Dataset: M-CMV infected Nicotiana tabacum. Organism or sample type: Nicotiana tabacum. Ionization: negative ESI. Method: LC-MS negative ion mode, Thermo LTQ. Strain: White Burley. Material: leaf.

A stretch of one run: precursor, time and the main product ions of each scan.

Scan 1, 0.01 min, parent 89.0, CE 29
88.8/100  87.7/6

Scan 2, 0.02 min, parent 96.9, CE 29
96.7/100  52.7/4

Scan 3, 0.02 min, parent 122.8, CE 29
122.8/100  104.8/13  60.9/6  94.9/6  77.8/4  93.6/4  105.8/4  101.9/3

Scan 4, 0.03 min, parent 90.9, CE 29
90.7/100  88.8/1  71.9/1  61.0/1

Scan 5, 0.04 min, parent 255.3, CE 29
255.1/100  237.0/34  213.1/13  227.3/12  192.9/12  195.1/9  238.2/8  248.0/7  210.9/6  224.3/5  161.9/5  179.0/4  99.0/3  228.5/3  226.2/3  198.9/3  122.9/2

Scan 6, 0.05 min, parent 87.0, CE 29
86.7/100  85.8/8

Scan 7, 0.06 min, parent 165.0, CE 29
136.9/100  101.8/99  120.8/94  148.9/89  165.0/49  132.9/41  136.0/40  146.9/36  102.7/31  73.8/25  74.8/24  149.9/23  92.9/21  86.8/18  119.9/17  131.9/16  60.7/12  148.2/12

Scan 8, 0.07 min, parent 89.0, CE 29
88.7/100  87.9/7

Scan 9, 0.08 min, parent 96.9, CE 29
96.7/100  52.8/4

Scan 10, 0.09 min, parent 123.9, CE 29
61.8/100  79.8/68  123.8/43  79.1/12  104.9/8  103.7/4

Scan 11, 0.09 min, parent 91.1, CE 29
90.7/100  88.9/3

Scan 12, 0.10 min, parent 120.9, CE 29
120.8/100  92.8/12  60.8/2  91.9/1

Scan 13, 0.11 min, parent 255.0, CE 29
254.9/100  237.0/44  182.8/9  235.8/6  241.8/4  153.7/3  225.1/3  214.1/3  234.3/3  239.2/3  196.0/2  190.2/2  170.7/2  238.2/2  245.4/2  82.9/1  209.3/1  210.8/1

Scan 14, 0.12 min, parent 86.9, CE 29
86.9/100  85.9/11

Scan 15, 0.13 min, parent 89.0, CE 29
88.8/100  88.0/10

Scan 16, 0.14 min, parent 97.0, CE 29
96.8/100  52.7/4  62.0/1

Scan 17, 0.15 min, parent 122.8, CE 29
123.0/100  77.9/14  104.9/14  59.7/11  58.9/5  102.0/4  93.9/4  94.9/3  103.9/3  78.9/2

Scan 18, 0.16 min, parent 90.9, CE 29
90.7/100  88.8/2  71.0/1

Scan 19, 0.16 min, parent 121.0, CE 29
120.8/100  92.8/11  102.8/4  91.7/2  101.0/1  73.9/1

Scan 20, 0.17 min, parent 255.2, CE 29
255.1/100  237.0/35  245.9/18  211.1/10  243.0/9  235.9/7  154.9/6  238.3/6  210.1/5  89.0/5  101.1/4  209.1/4  143.8/4  198.1/4  234.4/4  168.9/3  202.1/3  222.0/3

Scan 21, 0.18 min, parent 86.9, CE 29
86.7/100  86.0/17

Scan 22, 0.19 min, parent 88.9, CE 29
88.7/100

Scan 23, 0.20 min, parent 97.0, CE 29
96.7/100  52.7/4

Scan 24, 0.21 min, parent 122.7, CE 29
122.8/100  59.8/13  77.8/13  104.8/8  105.8/3  91.9/2  93.9/2  103.9/1

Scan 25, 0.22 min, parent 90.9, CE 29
90.8/100  89.0/2  58.9/1  59.9/1  87.9/1  71.9/1

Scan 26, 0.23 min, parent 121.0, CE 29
120.7/100  92.8/6  102.8/4  92.1/3  100.7/1  60.8/1  102.0/1

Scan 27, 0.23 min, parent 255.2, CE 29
255.1/100  237.0/74  211.0/57  238.2/21  235.9/15  242.8/13  228.3/10  192.1/9  210.1/8  212.2/7  227.2/6  96.9/5  139.1/5  240.0/5  171.2/4  234.1/3  213.2/3  207.0/3

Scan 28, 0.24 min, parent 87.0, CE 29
86.7/100  85.7/7

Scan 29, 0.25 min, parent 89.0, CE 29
88.8/100  87.9/6

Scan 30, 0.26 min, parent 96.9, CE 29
96.7/100  52.7/3

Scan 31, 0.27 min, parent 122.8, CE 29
122.8/100  104.9/12  77.8/8  59.7/5  93.7/4  58.8/4  95.0/3  104.0/3  81.0/3  102.9/1

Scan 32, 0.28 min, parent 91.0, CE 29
90.9/100  88.9/1

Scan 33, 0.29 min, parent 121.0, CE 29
120.7/100  92.9/6  91.9/3  102.8/3  100.8/2  60.8/1  93.9/1

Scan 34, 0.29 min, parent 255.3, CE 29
255.4/100  236.8/21  237.5/16  210.3/9  193.2/9  227.0/8  238.1/8  222.9/7  239.4/6  228.3/5  145.1/5  226.0/5  208.2/4  212.1/4  220.2/4  218.9/4  211.1/3  164.1/3

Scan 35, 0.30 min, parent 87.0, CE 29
86.7/100  85.8/7

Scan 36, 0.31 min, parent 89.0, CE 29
88.8/100  87.9/6

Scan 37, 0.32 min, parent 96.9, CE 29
96.7/100  52.7/3

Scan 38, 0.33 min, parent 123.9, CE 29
61.8/100  79.7/77  123.9/33  104.9/10  78.8/9  103.8/6  105.8/2

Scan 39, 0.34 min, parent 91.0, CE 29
90.8/100  88.9/1  58.9/1

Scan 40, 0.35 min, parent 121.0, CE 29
120.7/100  92.9/6  102.7/4  91.9/1  100.8/1  87.9/1

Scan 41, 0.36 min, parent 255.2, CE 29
255.2/100  237.1/56  211.2/26  238.2/15  239.1/11  148.9/6  234.3/5  222.3/5  192.1/5  231.0/5  193.2/5  165.0/4  227.1/4  225.4/3  180.0/3  169.0/3  210.3/3  177.8/3

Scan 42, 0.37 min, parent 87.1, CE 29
86.8/100  86.0/6

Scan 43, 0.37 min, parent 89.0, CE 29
88.8/100  87.8/7

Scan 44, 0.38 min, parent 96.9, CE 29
96.8/100  52.7/3

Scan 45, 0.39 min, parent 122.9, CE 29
122.8/100  104.1/9  104.9/6  77.9/6  60.8/3  58.8/3  61.9/2  77.0/2  95.9/1  105.9/1

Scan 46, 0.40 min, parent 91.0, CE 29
90.8/100  90.0/23

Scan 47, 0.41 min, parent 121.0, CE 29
120.8/100  92.9/9  102.9/4  91.8/2  60.8/1  101.0/1  72.9/1

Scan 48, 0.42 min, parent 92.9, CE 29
92.8/100  62.0/1

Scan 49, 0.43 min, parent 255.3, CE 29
255.3/100  237.0/64  211.1/21  227.1/11  209.9/10  238.1/8  112.7/6  234.4/5  246.3/5  193.0/4  185.9/4  212.2/2

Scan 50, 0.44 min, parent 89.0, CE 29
88.7/100  88.0/10

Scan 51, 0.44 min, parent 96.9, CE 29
96.6/100  52.7/3

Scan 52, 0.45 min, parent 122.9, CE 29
122.8/100  104.7/12  59.8/7  94.0/5  105.8/5  77.8/4  103.8/3  103.0/2  108.1/1

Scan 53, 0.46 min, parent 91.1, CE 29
90.8/100  76.9/1

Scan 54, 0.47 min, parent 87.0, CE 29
86.7/100  85.9/13

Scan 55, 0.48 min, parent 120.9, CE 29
120.9/100  92.9/7  102.8/4  92.0/3  100.7/1  60.8/1

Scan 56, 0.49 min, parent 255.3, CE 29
255.3/100  237.1/77  211.2/15  171.0/13  193.1/10  229.9/10  181.0/7  238.1/6  88.8/4  219.1/4  210.5/4  212.2/3  232.5/3  178.7/3  126.9/2  227.2/2  169.9/2

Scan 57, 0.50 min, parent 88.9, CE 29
88.7/100  88.1/10

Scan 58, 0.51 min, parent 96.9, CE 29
96.7/100  52.7/3

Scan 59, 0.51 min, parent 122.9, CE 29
122.9/100  104.9/10  77.8/8  93.9/8  103.8/5  59.8/4  78.6/4  61.9/3  79.9/2  106.0/2

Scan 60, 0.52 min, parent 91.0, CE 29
90.8/100  89.8/15

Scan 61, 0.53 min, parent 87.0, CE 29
86.8/100  85.8/6

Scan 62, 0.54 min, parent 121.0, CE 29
120.8/100  92.8/10  102.9/2  92.0/2  100.9/1  104.1/1

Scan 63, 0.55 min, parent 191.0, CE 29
110.7/100  172.9/31

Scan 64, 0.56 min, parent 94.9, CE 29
94.7/100  85.9/2  58.7/2  63.8/1

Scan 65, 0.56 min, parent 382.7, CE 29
191.0/100  374.2/3  364.2/3  365.1/3

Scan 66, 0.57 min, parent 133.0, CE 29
132.7/100  114.9/15  86.9/1  70.9/1

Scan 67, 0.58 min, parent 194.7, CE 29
96.8/100  132.9/4

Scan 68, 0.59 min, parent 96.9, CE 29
96.6/100  78.9/1

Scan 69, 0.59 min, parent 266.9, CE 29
133.0/100

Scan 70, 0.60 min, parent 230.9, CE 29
132.7/100  96.8/74

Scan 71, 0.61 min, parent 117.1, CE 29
116.8/100  72.9/1  99.0/1

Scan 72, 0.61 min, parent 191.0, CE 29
110.8/100  172.8/33  128.9/3  146.9/3

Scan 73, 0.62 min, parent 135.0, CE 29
134.8/100  116.9/6  115.8/3  88.9/3  74.7/2  115.0/1

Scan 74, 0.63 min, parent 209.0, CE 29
190.9/100  134.8/31  131.9/5  164.8/5  108.8/5  146.0/4  132.8/3
